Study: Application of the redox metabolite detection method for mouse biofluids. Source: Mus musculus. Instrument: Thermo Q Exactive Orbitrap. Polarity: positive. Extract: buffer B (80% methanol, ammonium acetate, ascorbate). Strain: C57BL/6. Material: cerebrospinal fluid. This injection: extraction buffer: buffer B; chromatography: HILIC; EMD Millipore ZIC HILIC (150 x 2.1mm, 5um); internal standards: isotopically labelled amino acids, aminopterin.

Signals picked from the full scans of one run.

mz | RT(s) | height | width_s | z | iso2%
200.173 | 718 | 2.0e4 | 13 | - | -
270.884 | 718 | 2.0e4 | 9 | - | -
251.070 | 718 | 1.9e4 | 15 | - | -
424.363 | 718 | 1.7e4 | 13 | - | -
140.118 | 718 | 1.6e4 | 24 | - | -
448.349 | 720 | 2.1e4 | 35 | - | -
488.357 | 720 | 1.9e4 | 9 | - | -
136.076 | 720 | 1.9e4 | 9 | - | -
448.290 | 720 | 1.8e4 | 24 | - | -
482.405 | 720 | 1.8e4 | 24 | - | -
415.211 | 720 | 1.7e4 | 9 | - | -
165.091 | 720 | 1.5e4 | 20 | - | -
120.044 | 722 | 2.3e4 | 61 | - | -
138.091 | 722 | 2.2e4 | 20 | - | -
173.117 | 722 | 2.2e4 | 9 | - | -
332.999 | 722 | 2.1e4 | 24 | - | -
116.053 | 722 | 2.1e4 | 28 | - | -
256.030 | 722 | 2.0e4 | 13 | - | -
557.246 | 722 | 1.9e4 | 11 | - | -
117.102 | 722 | 1.9e4 | 18 | - | -
159.065 | 722 | 1.8e4 | 22 | - | -
177.112 | 722 | 1.6e4 | 13 | - | -
116.107 | 722 | 1.6e4 | 11 | - | -
203.150 | 724 | 5.9e4 | 22 | - | -
131.086 | 724 | 3.1e4 | 107 | - | -
217.950 | 724 | 2.7e4 | 35 | - | -
332.005 | 724 | 2.4e4 | 13 | - | -
424.071 | 724 | 2.2e4 | 20 | - | -
121.086 | 724 | 1.9e4 | 11 | - | -
168.138 | 724 | 1.8e4 | 20 | - | -
195.138 | 724 | 1.7e4 | 44 | - | -
226.904 | 724 | 1.7e4 | 9 | - | -
326.146 | 724 | 1.6e4 | 13 | - | -
288.195 | 724 | 1.5e4 | 9 | - | -
236.998 | 726 | 4.5e4 | 28 | - | -
98.984 | 726 | 3.0e4 | 15 | - | -
115.075 | 726 | 2.5e4 | 26 | - | -
125.038 | 726 | 2.3e4 | 22 | - | -
278.268 | 726 | 1.7e4 | 9 | - | -
297.057 | 729 | 4.5e4 | 22 | - | -
136.062 | 729 | 3.1e4 | 33 | - | -
278.012 | 729 | 2.0e4 | 11 | - | -
198.112 | 729 | 2.0e4 | 11 | - | -
340.882 | 729 | 1.9e4 | 26 | - | -
163.112 | 729 | 1.9e4 | 13 | - | -
258.980 | 729 | 1.9e4 | 18 | - | -
215.016 | 729 | 1.8e4 | 13 | - | -
91.054 | 729 | 1.7e4 | 9 | - | -
120.024 | 729 | 1.6e4 | 13 | - | -
233.967 | 729 | 1.5e4 | 15 | - | -
620.435 | 731 | 3.0e4 | 26 | - | -
157.134 | 731 | 2.7e4 | 83 | - | -
381.061 | 731 | 2.6e4 | 11 | - | -
204.087 | 731 | 2.5e4 | 42 | - | -
316.188 | 731 | 2.4e4 | 20 | - | -
227.200 | 731 | 2.2e4 | 33 | - | -
121.040 | 731 | 2.2e4 | 18 | - | -
237.169 | 731 | 1.8e4 | 13 | - | -
247.226 | 731 | 1.8e4 | 20 | - | -
359.079 | 733 | 4.6e4 | 13 | - | -
576.409 | 733 | 2.8e4 | 46 | - | -
312.167 | 733 | 2.4e4 | 33 | - | -
217.107 | 733 | 2.2e4 | 35 | - | -
203.183 | 733 | 2.0e4 | 39 | - | -
118.086 | 733 | 2.0e4 | 13 | - | -
344.892 | 733 | 1.9e4 | 24 | - | -
218.984 | 733 | 1.9e4 | 20 | - | -
173.165 | 733 | 1.5e4 | 9 | - | -
434.140 | 735 | 2.9e4 | 15 | - | -
86.060 | 735 | 2.7e4 | 28 | - | -
493.349 | 735 | 2.5e4 | 39 | - | -
186.149 | 735 | 2.5e4 | 136 | - | -
118.068 | 735 | 2.1e4 | 13 | - | -
218.936 | 735 | 1.9e4 | 18 | - | -
278.268 | 735 | 1.7e4 | 13 | - | -
212.986 | 735 | 1.7e4 | 22 | - | -
239.932 | 735 | 1.6e4 | 13 | - | -
183.138 | 735 | 1.6e4 | 15 | - | -
380.241 | 737 | 2.8e4 | 92 | - | -
280.983 | 737 | 2.5e4 | 22 | - | -
686.199 | 737 | 2.3e4 | 20 | - | -
375.937 | 737 | 2.3e4 | 26 | - | -
138.091 | 737 | 2.0e4 | 18 | - | -
304.936 | 737 | 2.0e4 | 22 | - | -
400.886 | 737 | 1.9e4 | 22 | - | -
278.903 | 737 | 1.6e4 | 28 | - | -
166.107 | 737 | 1.5e4 | 22 | - | -
252.159 | 740 | 2.2e4 | 31 | - | -
664.461 | 740 | 2.2e4 | 11 | - | -
116.016 | 740 | 1.9e4 | 9 | - | -
129.091 | 740 | 1.9e4 | 18 | - | -
382.876 | 740 | 1.6e4 | 22 | - | -
304.899 | 742 | 3.1e4 | 33 | - | -
226.097 | 742 | 2.8e4 | 83 | - | -
220.925 | 742 | 2.7e4 | 31 | - | -
260.912 | 742 | 2.2e4 | 15 | - | -
164.136 | 742 | 2.2e4 | 81 | - | -
188.129 | 742 | 2.1e4 | 9 | - | -
225.196 | 742 | 1.9e4 | 31 | - | -
422.866 | 742 | 1.8e4 | 11 | - | -
173.117 | 742 | 1.6e4 | 9 | - | -
539.163 | 742 | 1.5e4 | 9 | - | -
180.044 | 744 | 3.1e4 | 66 | - | -
203.143 | 744 | 2.0e4 | 66 | - | -
111.055 | 744 | 1.7e4 | 11 | - | -
191.128 | 744 | 1.7e4 | 9 | - | -
157.028 | 744 | 1.6e4 | 26 | - | -
305.268 | 744 | 1.5e4 | 18 | - | -
98.984 | 746 | 3.4e4 | 18 | - | -
332.998 | 746 | 2.6e4 | 46 | 3 | -
521.381 | 746 | 2.4e4 | 57 | - | -
141.066 | 746 | 2.0e4 | 11 | - | -
182.024 | 746 | 2.0e4 | 53 | - | -
444.331 | 746 | 1.9e4 | 11 | - | -
415.211 | 746 | 1.8e4 | 26 | - | -
183.102 | 748 | 2.9e4 | 96 | - | -
183.138 | 748 | 2.2e4 | 20 | - | -
193.159 | 748 | 2.2e4 | 26 | - | -
118.068 | 748 | 2.2e4 | 83 | - | -
304.936 | 748 | 2.1e4 | 20 | - | -
214.180 | 748 | 1.9e4 | 28 | - | -
166.046 | 748 | 1.7e4 | 13 | - | -
378.901 | 748 | 1.7e4 | 13 | - | -
188.941 | 748 | 1.5e4 | 9 | - | -
173.165 | 748 | 1.5e4 | 9 | - | -
163.112 | 751 | 2.2e4 | 15 | - | -
239.128 | 751 | 1.9e4 | 18 | - | -
327.252 | 751 | 1.8e4 | 9 | - | -
550.217 | 751 | 1.8e4 | 18 | - | -
129.957 | 751 | 1.5e4 | 11 | - | -
298.187 | 753 | 2.7e4 | 26 | - | -
344.891 | 753 | 2.5e4 | 13 | - | -
332.005 | 753 | 2.1e4 | 20 | - | -
169.097 | 753 | 1.8e4 | 11 | - | -
223.096 | 753 | 1.8e4 | 9 | - | -
476.198 | 753 | 1.5e4 | 15 | - | -
98.984 | 755 | 3.7e4 | 26 | - | -
368.424 | 755 | 2.8e4 | 15 | - | -
148.025 | 755 | 2.1e4 | 15 | - | -
488.357 | 755 | 2.1e4 | 13 | - | -
557.246 | 755 | 1.9e4 | 15 | - | -
116.002 | 755 | 1.6e4 | 11 | - | -
244.932 | 757 | 4.3e4 | 224 | - | -
612.181 | 757 | 3.5e4 | 20 | - | -
125.038 | 757 | 2.8e4 | 13 | - | -
206.067 | 757 | 2.7e4 | 68 | - | -
186.912 | 757 | 2.7e4 | 53 | - | -
237.196 | 757 | 2.4e4 | 74 | - | -
157.028 | 757 | 2.1e4 | 15 | - | -
172.097 | 757 | 2.1e4 | 39 | - | -
177.112 | 757 | 1.9e4 | 11 | - | -
164.128 | 759 | 3.6e4 | 35 | - | -
685.201 | 759 | 3.2e4 | 55 | - | -
169.086 | 759 | 2.2e4 | 72 | - | -
118.086 | 759 | 2.1e4 | 28 | - | -
250.891 | 759 | 2.1e4 | 26 | - | -
138.055 | 759 | 1.9e4 | 13 | - | -
128.071 | 759 | 1.9e4 | 37 | - | -
187.096 | 759 | 1.8e4 | 11 | - | -
221.074 | 759 | 1.7e4 | 15 | - | -
244.190 | 759 | 1.7e4 | 9 | - | -
126.091 | 759 | 1.6e4 | 18 | - | -
360.362 | 762 | 2.8e4 | 31 | - | -
123.080 | 762 | 2.6e4 | 55 | - | -
196.105 | 762 | 2.3e4 | 22 | - | -
322.294 | 762 | 2.2e4 | 53 | - | -
280.983 | 762 | 2.0e4 | 15 | - | -
532.384 | 762 | 2.0e4 | 33 | - | -
87.044 | 762 | 1.6e4 | 15 | - | -
405.299 | 762 | 1.6e4 | 9 | - | -
136.062 | 764 | 3.1e4 | 46 | - | -
109.101 | 764 | 2.6e4 | 90 | - | -
280.162 | 764 | 2.4e4 | 42 | - | -
400.886 | 764 | 1.6e4 | 13 | - | -
212.164 | 764 | 1.6e4 | 18 | - | -
250.038 | 766 | 3.2e4 | 18 | - | -
236.113 | 766 | 2.7e4 | 22 | - | -
83.060 | 766 | 2.5e4 | 55 | - | -
327.077 | 766 | 2.5e4 | 13 | - | -
409.183 | 766 | 2.4e4 | 33 | - | -
204.087 | 766 | 2.3e4 | 37 | - | -
278.268 | 766 | 1.8e4 | 13 | - | -
151.075 | 766 | 1.6e4 | 20 | - | -
396.916 | 766 | 1.5e4 | 9 | - | -
247.226 | 768 | 1.8e4 | 35 | - | -
178.903 | 768 | 1.8e4 | 24 | - | -
133.101 | 768 | 1.6e4 | 20 | - | -
476.198 | 768 | 1.5e4 | 9 | - | -
116.053 | 770 | 2.2e4 | 39 | - | -
190.050 | 770 | 2.2e4 | 18 | - | -
138.091 | 770 | 2.0e4 | 46 | - | -
488.357 | 770 | 1.6e4 | 9 | - | -
218.984 | 770 | 1.5e4 | 11 | - | -
140.959 | 772 | 4.2e4 | 132 | - | -
115.087 | 772 | 3.7e4 | 22 | - | -
197.008 | 772 | 2.9e4 | 227 | - | -
166.064 | 772 | 2.3e4 | 61 | - | -
203.183 | 772 | 2.0e4 | 11 | - | -
170.925 | 772 | 1.9e4 | 11 | - | -
156.102 | 772 | 1.7e4 | 13 | - | -
133.097 | 775 | 6.4e4 | 26 | - | -
278.903 | 775 | 2.6e4 | 39 | - | -
759.219 | 775 | 2.5e4 | 74 | - | -
251.046 | 775 | 2.1e4 | 114 | - | -
177.112 | 775 | 2.0e4 | 28 | - | -
120.024 | 775 | 2.0e4 | 20 | - | -
261.946 | 775 | 1.9e4 | 20 | - | -
170.118 | 775 | 1.8e4 | 11 | - | -
184.920 | 775 | 1.7e4 | 11 | - | -
191.128 | 775 | 1.7e4 | 22 | - | -
400.886 | 775 | 1.7e4 | 11 | - | -
171.959 | 775 | 1.5e4 | 18 | - | -
314.146 | 775 | 1.5e4 | 9 | - | -
141.066 | 775 | 1.4e4 | 13 | - | -
218.936 | 777 | 2.2e4 | 31 | - | -
217.107 | 777 | 2.2e4 | 42 | - | -
686.199 | 777 | 2.1e4 | 13 | - | -
178.123 | 777 | 2.0e4 | 31 | - | -
144.102 | 777 | 1.8e4 | 20 | - | -
620.435 | 777 | 1.7e4 | 13 | - | -
111.055 | 777 | 1.7e4 | 18 | - | -
125.038 | 779 | 2.9e4 | 11 | - | -
422.866 | 779 | 2.3e4 | 11 | - | -
159.065 | 779 | 2.3e4 | 35 | - | -
344.891 | 779 | 2.2e4 | 46 | - | -
352.921 | 779 | 1.5e4 | 11 | - | -
168.138 | 781 | 2.0e4 | 13 | - | -
211.952 | 781 | 1.7e4 | 39 | - | -
685.201 | 783 | 3.0e4 | 186 | - | -
180.159 | 783 | 2.5e4 | 81 | - | -
576.409 | 783 | 2.4e4 | 18 | - | -
183.138 | 783 | 2.2e4 | 18 | - | -
557.246 | 783 | 2.1e4 | 20 | - | -
664.461 | 783 | 2.1e4 | 9 | - | -
316.188 | 783 | 1.9e4 | 57 | - | -
186.912 | 783 | 1.8e4 | 37 | - | -
199.133 | 783 | 1.6e4 | 11 | - | -
157.086 | 783 | 1.6e4 | 9 | - | -
198.112 | 783 | 1.5e4 | 11 | - | -
121.101 | 786 | 2.0e4 | 11 | - | -
193.122 | 786 | 1.8e4 | 15 | - | -
322.910 | 788 | 4.2e4 | 126 | - | -
173.165 | 788 | 2.4e4 | 44 | - | -
493.349 | 788 | 2.3e4 | 13 | - | -
532.383 | 788 | 2.3e4 | 15 | - | -
492.404 | 788 | 1.9e4 | 11 | - | -
121.086 | 788 | 1.6e4 | 9 | - | -
374.856 | 788 | 1.6e4 | 9 | - | -
98.984 | 790 | 3.3e4 | 18 | - | -
333.334 | 790 | 2.2e4 | 11 | - | -
157.028 | 790 | 1.9e4 | 35 | - | -
268.190 | 792 | 3.1e4 | 85 | - | -
156.138 | 792 | 2.7e4 | 170 | - | -
188.129 | 792 | 2.5e4 | 74 | - | -
403.304 | 792 | 2.5e4 | 46 | - | -
154.086 | 792 | 2.3e4 | 42 | - | -
251.070 | 792 | 2.2e4 | 15 | - | -
261.120 | 792 | 2.1e4 | 15 | - | -
166.107 | 792 | 2.0e4 | 37 | - | -
240.142 | 792 | 1.6e4 | 18 | - | -
247.226 | 792 | 1.6e4 | 11 | - | -
138.055 | 794 | 2.2e4 | 31 | - | -
163.112 | 794 | 2.0e4 | 22 | - | -
221.074 | 794 | 1.8e4 | 11 | - | -
168.138 | 797 | 1.9e4 | 9 | - | -
171.959 | 797 | 1.8e4 | 11 | - | -
452.880 | 797 | 1.6e4 | 31 | - | -
239.932 | 797 | 1.6e4 | 15 | - | -
572.487 | 799 | 2.6e4 | 31 | - | -
183.138 | 799 | 2.5e4 | 18 | - | -
409.183 | 799 | 2.0e4 | 13 | - | -
239.128 | 799 | 2.0e4 | 57 | - | -
557.246 | 799 | 1.9e4 | 31 | - | -
121.101 | 799 | 1.9e4 | 31 | - | -
172.097 | 799 | 1.8e4 | 39 | - | -
111.055 | 799 | 1.8e4 | 13 | - | -
221.017 | 799 | 1.6e4 | 18 | - | -
317.149 | 799 | 1.5e4 | 15 | - | -
203.955 | 801 | 5.2e4 | 274 | - | -
125.038 | 801 | 2.8e4 | 15 | - | -
405.299 | 801 | 2.6e4 | 20 | - | -
492.404 | 801 | 2.5e4 | 18 | - | -
136.062 | 801 | 2.5e4 | 9 | - | -
280.162 | 801 | 2.5e4 | 26 | - | -
178.903 | 801 | 2.2e4 | 20 | - | -
252.123 | 801 | 2.2e4 | 33 | - | -
535.264 | 801 | 1.6e4 | 18 | - | -
760.217 | 801 | 1.6e4 | 11 | - | -
210.196 | 801 | 1.5e4 | 9 | - | -
137.984 | 803 | 5.6e4 | 172 | - | -
121.040 | 803 | 2.8e4 | 68 | - | -
206.067 | 803 | 2.6e4 | 28 | - | -
686.199 | 803 | 2.6e4 | 13 | - | -
87.044 | 803 | 2.4e4 | 22 | - | -
532.384 | 803 | 2.1e4 | 9 | - | -
198.112 | 803 | 1.5e4 | 18 | - | -
230.175 | 803 | 1.4e4 | 11 | - | -
304.936 | 805 | 2.5e4 | 158 | - | -
250.891 | 805 | 2.2e4 | 61 | - | -
237.169 | 805 | 2.0e4 | 55 | - | -
327.077 | 805 | 2.0e4 | 33 | - | -
193.159 | 805 | 2.0e4 | 11 | - | -
177.112 | 805 | 1.8e4 | 11 | - | -
314.146 | 805 | 1.8e4 | 24 | - | -
115.075 | 805 | 1.7e4 | 20 | - | -
132.102 | 805 | 1.7e4 | 18 | - | -
140.971 | 805 | 1.6e4 | 9 | - | -
161.128 | 808 | 4.8e4 | 22 | - | -
175.112 | 808 | 2.4e4 | 120 | - | -
192.138 | 808 | 2.2e4 | 72 | - | -
159.065 | 808 | 2.2e4 | 28 | - | -
116.053 | 808 | 2.0e4 | 26 | - | -
208.938 | 808 | 1.7e4 | 11 | - | -
157.134 | 810 | 2.3e4 | 11 | - | -
203.183 | 810 | 2.2e4 | 50 | - | -
120.023 | 810 | 2.1e4 | 15 | - | -
98.984 | 812 | 3.0e4 | 15 | - | -
252.159 | 812 | 2.4e4 | 15 | - | -
493.348 | 812 | 2.2e4 | 11 | - | -
251.046 | 812 | 1.8e4 | 20 | - | -
476.198 | 812 | 1.8e4 | 31 | - | -
190.050 | 812 | 1.7e4 | 18 | - | -
178.903 | 812 | 1.7e4 | 9 | - | -
171.959 | 814 | 1.9e4 | 26 | - | -
148.025 | 814 | 1.8e4 | 26 | - | -
400.886 | 814 | 1.6e4 | 18 | - | -
195.138 | 814 | 1.5e4 | 11 | - | -
532.384 | 814 | 1.4e4 | 9 | - | -
180.044 | 816 | 2.8e4 | 82 | - | -
155.118 | 816 | 2.4e4 | 46 | - | -
333.334 | 816 | 1.8e4 | 11 | - | -
211.952 | 816 | 1.8e4 | 28 | - | -
227.200 | 816 | 1.7e4 | 9 | - | -
261.946 | 816 | 1.5e4 | 9 | - | -
91.054 | 816 | 1.4e4 | 18 | - | -
223.096 | 818 | 2.8e4 | 35 | - | -
344.891 | 818 | 2.1e4 | 9 | - | -
116.002 | 818 | 1.6e4 | 24 | - | -
760.218 | 818 | 1.6e4 | 9 | - | -
332.005 | 818 | 1.6e4 | 20 | - | -
183.138 | 818 | 1.6e4 | 11 | - | -
137.060 | 818 | 1.6e4 | 13 | - | -
159.100 | 818 | 1.6e4 | 13 | - | -
292.908 | 818 | 1.5e4 | 11 | - | -
182.023 | 818 | 1.5e4 | 9 | - | -
170.117 | 818 | 1.5e4 | 15 | - | -
136.076 | 818 | 1.5e4 | 11 | - | -
195.974 | 821 | 2.9e4 | 45 | - | -
164.920 | 821 | 2.7e4 | 48 | - | -
138.091 | 821 | 2.3e4 | 28 | - | -
422.866 | 821 | 2.0e4 | 13 | - | -
90.091 | 821 | 1.8e4 | 20 | - | -
220.919 | 823 | 2.5e4 | 227 | - | -
268.104 | 823 | 2.3e4 | 18 | - | -
374.857 | 823 | 1.9e4 | 11 | - | -
492.404 | 823 | 1.6e4 | 9 | - | -
196.133 | 823 | 1.6e4 | 9 | - | -
124.076 | 823 | 1.5e4 | 9 | - | -
125.037 | 825 | 2.3e4 | 9 | - | -
438.378 | 825 | 1.6e4 | 42 | - | -
96.957 | 827 | 7.2e4 | 430 | - | -
219.983 | 827 | 3.1e4 | 24 | - | -
221.074 | 827 | 2.3e4 | 9 | - | -
213.185 | 827 | 1.8e4 | 9 | - | -
240.142 | 827 | 1.6e4 | 13 | - | -
293.174 | 827 | 1.5e4 | 11 | - | -
304.899 | 829 | 2.9e4 | 54 | - | -
261.946 | 829 | 2.1e4 | 21 | - | -
195.138 | 829 | 1.8e4 | 11 | - | -
327.252 | 829 | 1.5e4 | 28 | - | -
312.167 | 829 | 1.5e4 | 9 | - | -
98.984 | 832 | 3.3e4 | 9 | - | -
260.912 | 832 | 2.8e4 | 95 | - | -
252.159 | 832 | 2.7e4 | 14 | - | -
252.123 | 832 | 1.9e4 | 11 | - | -
403.305 | 834 | 2.5e4 | 49 | - | -
217.107 | 834 | 2.4e4 | 33 | - | -
140.118 | 834 | 1.8e4 | 12 | - | -
234.134 | 834 | 1.5e4 | 11 | - | -
118.068 | 836 | 2.2e4 | 41 | - | -
148.025 | 836 | 1.8e4 | 100 | - | -
91.054 | 836 | 1.6e4 | 18 | - | -
415.211 | 836 | 1.5e4 | 10 | - | -
193.159 | 836 | 1.5e4 | 8 | - | -
157.170 | 838 | 6.0e4 | 74 | - | -
125.038 | 838 | 3.0e4 | 12 | - | -
316.188 | 838 | 2.7e4 | 61 | - | -
409.183 | 838 | 1.8e4 | 10 | - | -
159.100 | 840 | 1.8e4 | 16 | - | -
151.075 | 840 | 1.7e4 | 9 | - | -
209.075 | 842 | 2.5e4 | 25 | - | -
203.183 | 842 | 2.4e4 | 22 | - | -
535.264 | 842 | 1.9e4 | 22 | - | -
240.142 | 842 | 1.8e4 | 16 | - | -
448.290 | 842 | 1.5e4 | 20 | - | -
131.090 | 843 | 4.3e4 | 22 | - | -
98.984 | 843 | 3.8e4 | 51 | - | -
129.102 | 843 | 3.1e4 | 27 | - | -
492.404 | 843 | 2.5e4 | 128 | - | -
225.052 | 843 | 2.5e4 | 19 | - | -
